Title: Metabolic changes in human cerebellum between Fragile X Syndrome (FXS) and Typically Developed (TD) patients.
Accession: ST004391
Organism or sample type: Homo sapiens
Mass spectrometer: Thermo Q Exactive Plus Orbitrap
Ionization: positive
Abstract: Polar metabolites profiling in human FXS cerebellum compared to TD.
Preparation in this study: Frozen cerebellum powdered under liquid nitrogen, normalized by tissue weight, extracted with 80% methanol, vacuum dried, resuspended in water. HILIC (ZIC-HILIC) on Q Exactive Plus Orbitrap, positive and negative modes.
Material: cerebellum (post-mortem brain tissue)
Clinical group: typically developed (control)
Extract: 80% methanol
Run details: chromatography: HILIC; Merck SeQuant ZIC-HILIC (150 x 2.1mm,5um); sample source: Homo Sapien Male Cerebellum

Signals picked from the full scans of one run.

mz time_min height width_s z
130.106 5.17 4.7e4 64 -
402.357 5.17 3.6e4 45 -
134.118 5.17 3.3e4 143 -
258.119 5.20 1.0e5 20 -
401.249 5.20 5.5e4 19 -
161.111 5.20 5.1e4 10 -
109.101 5.20 3.6e4 137 -
180.159 5.20 3.5e4 23 -
307.151 5.20 2.9e4 9 -
73.077 5.20 2.7e4 19 -
533.387 5.22 4.3e4 155 -
287.081 5.22 3.9e4 39 -
278.248 5.22 2.3e4 12 -
107.061 5.22 1.8e4 12 -
205.118 5.25 1.0e5 25 -
98.985 5.25 4.5e4 28 -
218.113 5.25 3.9e4 9 -
209.092 5.27 6.1e4 12 -
122.077 5.27 4.5e4 91 -
114.980 5.27 2.5e4 29 -
308.279 5.27 2.1e4 9 -
140.986 5.29 1.6e5 70 -
173.128 5.29 1.0e5 12 -
341.098 5.29 6.4e4 10 -
176.066 5.29 6.1e4 13 -
193.095 5.29 4.2e4 38 -
209.069 5.29 3.7e4 38 -
156.007 5.29 3.3e4 28 -
424.363 5.29 2.9e4 19 -
142.097 5.29 2.8e4 29 -
489.360 5.29 2.5e4 13 -
245.149 5.29 2.5e4 17 -
319.116 5.32 8.5e4 10 -
246.145 5.32 7.8e4 25 -
185.048 5.32 6.8e4 10 -
321.111 5.32 4.4e4 7 -
125.082 5.32 2.8e4 15 -
97.040 5.32 2.4e4 10 -
170.154 5.32 1.8e4 9 -
272.070 5.34 1.2e5 15 -
132.097 5.34 1.1e5 12 -
174.076 5.34 7.4e4 16 -
271.072 5.34 3.9e4 12 -
243.170 5.34 3.7e4 17 -
343.093 5.34 3.1e4 7 -
259.104 5.34 3.1e4 6 -
759.220 5.34 2.7e4 25 -
164.092 5.34 2.6e4 9 -
300.195 5.37 3.0e4 16 -
173.165 5.37 2.8e4 20 -
256.263 5.37 2.3e4 13 -
206.102 5.37 2.2e4 10 -
373.994 5.37 2.1e4 13 -
212.087 5.39 7.5e4 7 -
269.040 5.39 2.9e4 25 -
212.164 5.39 2.4e4 15 -
307.997 5.39 2.2e4 12 -
163.079 5.39 2.0e4 9 -
168.077 5.42 7.2e4 10 -
246.108 5.42 7.0e4 19 -
107.967 5.42 3.6e4 19 -
83.050 5.42 2.4e4 9 -
380.336 5.42 2.3e4 18 -
140.082 5.42 2.2e4 19 -
107.049 5.42 2.1e4 9 -
199.011 5.44 2.7e4 67 -
250.927 5.44 2.6e4 9 -
155.997 5.46 4.9e4 77 -
201.976 5.46 3.6e4 12 -
392.287 5.46 3.4e4 137 -
268.104 5.46 3.3e4 23 -
226.180 5.46 2.6e4 16 -
156.102 5.46 2.4e4 20 -
76.076 5.49 1.3e5 15 -
124.087 5.49 9.0e4 20 -
204.115 5.49 5.3e4 7 -
161.096 5.49 4.8e4 45 -
113.103 5.49 3.4e4 22 -
131.997 5.49 2.9e4 31 -
159.986 5.49 2.7e4 25 -
160.901 5.49 2.1e4 9 -
112.051 5.51 6.2e4 15 -
234.185 5.51 4.0e4 63 -
95.086 5.51 3.6e4 41 -
228.268 5.51 2.9e4 33 -
202.071 5.54 1.2e5 13 -
84.045 5.54 1.2e5 16 -
110.072 5.54 6.5e4 28 -
74.099 5.54 5.6e4 16 -
227.114 5.54 4.0e4 13 -
210.087 5.54 3.6e4 13 -
220.095 5.54 3.0e4 10 -
182.009 5.54 2.8e4 20 -
151.087 5.54 2.2e4 12 -
141.102 5.54 2.2e4 9 -
137.040 5.56 1.0e5 16 -
302.218 5.56 4.6e4 15 -
200.201 5.56 3.3e4 148 -
137.060 5.56 2.5e4 10 -
118.069 5.56 2.3e4 12 -
300.202 5.56 2.0e4 12 -
257.053 5.59 7.3e4 17 -
84.081 5.59 7.0e4 22 -
133.134 5.59 5.8e4 178 -
204.133 5.59 4.6e4 15 -
155.118 5.59 3.7e4 60 -
369.428 5.59 3.4e4 55 -
344.227 5.59 3.3e4 15 -
173.092 5.59 3.1e4 10 -
133.100 5.59 2.6e4 28 -
258.243 5.59 2.2e4 18 -
156.042 5.61 9.1e4 7 -
212.087 5.61 7.9e4 13 -
332.096 5.61 7.8e4 15 -
134.081 5.61 4.7e4 31 -
134.106 5.61 4.1e4 6 -
212.080 5.61 3.7e4 25 -
178.072 5.61 3.1e4 13 -
106.053 5.61 2.8e4 36 -
292.066 5.61 2.6e4 9 -
73.077 5.61 2.5e4 10 -
198.185 5.61 2.5e4 18 -
168.102 5.61 2.2e4 16 -
502.158 5.63 1.1e5 16 -
120.092 5.63 8.3e4 6 -
575.124 5.63 8.0e4 12 -
239.106 5.63 7.4e4 20 -
270.085 5.63 7.1e4 16 -
110.035 5.63 5.5e4 13 -
313.052 5.63 4.7e4 13 -
304.175 5.63 4.3e4 54 -
168.150 5.63 3.5e4 9 -
370.233 5.63 3.3e4 48 -
107.049 5.63 3.1e4 25 -
908.954 5.63 3.0e4 7 -
136.087 5.63 3.0e4 33 -
122.071 5.63 2.9e4 158 -
147.065 5.63 2.9e4 20 -
133.101 5.63 2.8e4 53 -
272.258 5.63 2.8e4 22 -
159.989 5.63 2.7e4 17 -
118.081 5.66 8.0e4 16 -
141.066 5.66 6.2e4 13 -
443.151 5.66 5.5e4 7 -
118.073 5.66 4.7e4 10 -
208.133 5.66 3.3e4 70 -
150.091 5.66 2.9e4 145 -
292.102 5.66 2.7e4 7 -
120.102 5.66 2.6e4 16 -
182.190 5.66 2.2e4 26 -
794.887 5.68 1.3e5 16 -
137.052 5.68 7.2e4 6 -
386.159 5.68 5.0e4 7 -
232.129 5.68 3.4e4 20 -
87.056 5.68 2.6e4 22 -
777.859 5.71 5.6e4 13 -
898.933 5.71 3.9e4 7 -
205.086 5.71 3.9e4 7 -
151.056 5.71 3.6e4 10 -
127.073 5.71 3.2e4 44 -
206.083 5.71 2.9e4 69 -
132.089 5.71 2.7e4 20 -
247.004 5.73 9.2e4 13 -
172.112 5.73 3.9e4 38 -
106.049 5.73 3.7e4 10 -
684.201 5.73 3.5e4 77 -
167.107 5.73 3.2e4 51 -
211.169 5.73 2.8e4 13 -
102.055 5.76 1.4e5 12 -
258.108 5.76 8.8e4 15 -
822.918 5.76 8.7e4 17 -
151.058 5.76 6.3e4 12 -
87.027 5.76 5.0e4 12 -
203.015 5.76 4.6e4 10 -
232.169 5.76 4.3e4 80 -
136.112 5.76 3.5e4 26 -
185.165 5.76 2.9e4 51 -
140.107 5.76 2.8e4 19 -
242.175 5.76 2.7e4 53 -
245.970 5.76 2.5e4 10 -
334.002 5.76 2.5e4 19 -
193.968 5.78 5.3e4 13 -
194.022 5.78 4.9e4 10 -
249.000 5.78 4.5e4 12 -
157.170 5.78 3.6e4 51 -
144.081 5.78 3.4e4 12 -
113.103 5.78 3.2e4 64 -
251.070 5.78 2.4e4 26 -
255.155 5.78 1.9e4 13 -
148.043 5.80 1.5e5 13 -
126.066 5.80 1.0e5 15 -
146.060 5.80 7.6e4 15 -
171.146 5.80 5.9e4 12 -
249.061 5.80 4.5e4 13 -
132.081 5.80 3.9e4 13 -
171.076 5.80 3.2e4 16 -
164.092 5.80 2.7e4 20 -
214.180 5.80 2.3e4 32 -
152.107 5.80 2.2e4 16 -
159.092 5.83 5.2e4 12 -
